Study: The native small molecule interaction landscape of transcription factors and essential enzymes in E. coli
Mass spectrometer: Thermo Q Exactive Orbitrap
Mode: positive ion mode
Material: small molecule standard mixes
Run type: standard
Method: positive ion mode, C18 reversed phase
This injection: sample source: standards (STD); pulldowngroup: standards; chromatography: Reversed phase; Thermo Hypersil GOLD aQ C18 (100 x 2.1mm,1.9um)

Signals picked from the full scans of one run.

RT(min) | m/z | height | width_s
1.02 | 609.814 | 2.6e4 | 5
1.02 | 384.831 | 2.6e4 | 23
1.02 | 165.070 | 2.6e4 | 12
1.04 | 281.886 | 7.3e4 | 124
1.04 | 208.955 | 4.8e4 | 67
1.04 | 269.284 | 4.5e4 | 95
1.04 | 208.982 | 4.4e4 | 96
1.04 | 512.752 | 4.3e4 | 58
1.04 | 398.847 | 3.9e4 | 42
1.04 | 225.931 | 3.7e4 | 61
1.04 | 318.864 | 3.6e4 | 44
1.04 | 174.197 | 2.8e4 | 31
1.04 | 310.936 | 2.4e4 | 10
1.04 | 470.739 | 2.1e4 | 8
1.05 | 222.932 | 1.5e5 | 67
1.05 | 383.866 | 1.4e5 | 87
1.05 | 393.850 | 8.8e4 | 74
1.05 | 304.904 | 4.1e4 | 48
1.05 | 250.933 | 2.7e4 | 26
1.05 | 165.015 | 2.7e4 | 14
1.05 | 272.980 | 2.4e4 | 10
1.07 | 265.930 | 1.1e5 | 62
1.07 | 226.923 | 5.9e4 | 61
1.07 | 353.905 | 2.9e4 | 23
1.07 | 205.012 | 2.2e4 | 8
1.09 | 196.933 | 2.1e5 | 69
1.09 | 350.852 | 1.0e5 | 98
1.09 | 250.956 | 7.7e4 | 57
1.09 | 351.839 | 6.6e4 | 61
1.09 | 531.799 | 6.5e4 | 43
1.09 | 354.848 | 3.7e4 | 75
1.09 | 453.773 | 2.9e4 | 10
1.09 | 294.891 | 2.6e4 | 11
1.11 | 383.811 | 1.1e5 | 76
1.11 | 354.912 | 7.4e4 | 57
1.11 | 468.816 | 6.3e4 | 50
1.11 | 369.850 | 4.7e4 | 55
1.11 | 166.086 | 4.3e4 | 6
1.11 | 439.813 | 3.0e4 | 22
1.12 | 251.951 | 1.3e5 | 101
1.12 | 502.846 | 9.9e4 | 27
1.12 | 280.974 | 9.9e4 | 17
1.12 | 274.909 | 6.4e4 | 101
1.12 | 398.911 | 5.8e4 | 11
1.12 | 220.884 | 5.0e4 | 121
1.12 | 213.886 | 3.8e4 | 27
1.12 | 469.775 | 3.8e4 | 34
1.12 | 430.793 | 2.7e4 | 13
1.12 | 178.893 | 2.6e4 | 31
1.14 | 222.961 | 2.3e5 | 58
1.14 | 452.772 | 2.2e5 | 64
1.14 | 198.985 | 2.1e5 | 92
1.14 | 372.868 | 9.4e4 | 46
1.14 | 450.777 | 5.6e4 | 54
1.14 | 194.966 | 5.5e4 | 50
1.14 | 480.767 | 3.8e4 | 66
1.14 | 223.931 | 3.8e4 | 51
1.14 | 236.984 | 3.4e4 | 9
1.14 | 228.917 | 2.9e4 | 20
1.14 | 366.896 | 2.9e4 | 43
1.14 | 173.078 | 2.8e4 | 9
1.14 | 285.006 | 2.7e4 | 9
1.14 | 482.833 | 2.4e4 | 9
1.14 | 552.697 | 2.4e4 | 8
1.14 | 209.891 | 2.2e4 | 7
1.16 | 340.897 | 3.5e5 | 57
1.16 | 397.845 | 3.4e5 | 61
1.16 | 226.894 | 2.5e5 | 100
1.16 | 180.888 | 2.1e5 | 105
1.16 | 191.000 | 1.9e5 | 106
1.16 | 253.881 | 1.3e5 | 74
1.16 | 280.904 | 9.3e4 | 89
1.16 | 324.853 | 8.3e4 | 71
1.16 | 312.902 | 7.0e4 | 46
1.16 | 412.827 | 5.0e4 | 43
1.16 | 243.044 | 3.7e4 | 12
1.16 | 355.871 | 3.5e4 | 33
1.16 | 284.906 | 2.7e4 | 9
1.16 | 195.896 | 2.5e4 | 30
1.16 | 418.811 | 2.5e4 | 7
1.18 | 176.985 | 1.6e5 | 105
1.18 | 237.935 | 1.4e5 | 61
1.18 | 354.858 | 1.0e5 | 60
1.18 | 570.713 | 5.4e4 | 59
1.18 | 395.849 | 5.0e4 | 59
1.18 | 328.946 | 4.1e4 | 24
1.18 | 272.944 | 4.1e4 | 40
1.18 | 338.899 | 3.9e4 | 78
1.18 | 215.922 | 3.6e4 | 25
1.18 | 471.796 | 3.0e4 | 29
1.18 | 280.916 | 2.6e4 | 23
1.18 | 539.738 | 2.2e4 | 8
1.19 | 357.951 | 1.5e5 | 8
1.19 | 389.977 | 1.4e5 | 7
1.19 | 316.995 | 1.1e5 | 7
1.19 | 322.886 | 1.1e5 | 20
1.19 | 543.827 | 7.9e4 | 7
1.19 | 618.915 | 7.6e4 | 6
1.19 | 475.911 | 6.5e4 | 6
1.19 | 312.972 | 5.1e4 | 5
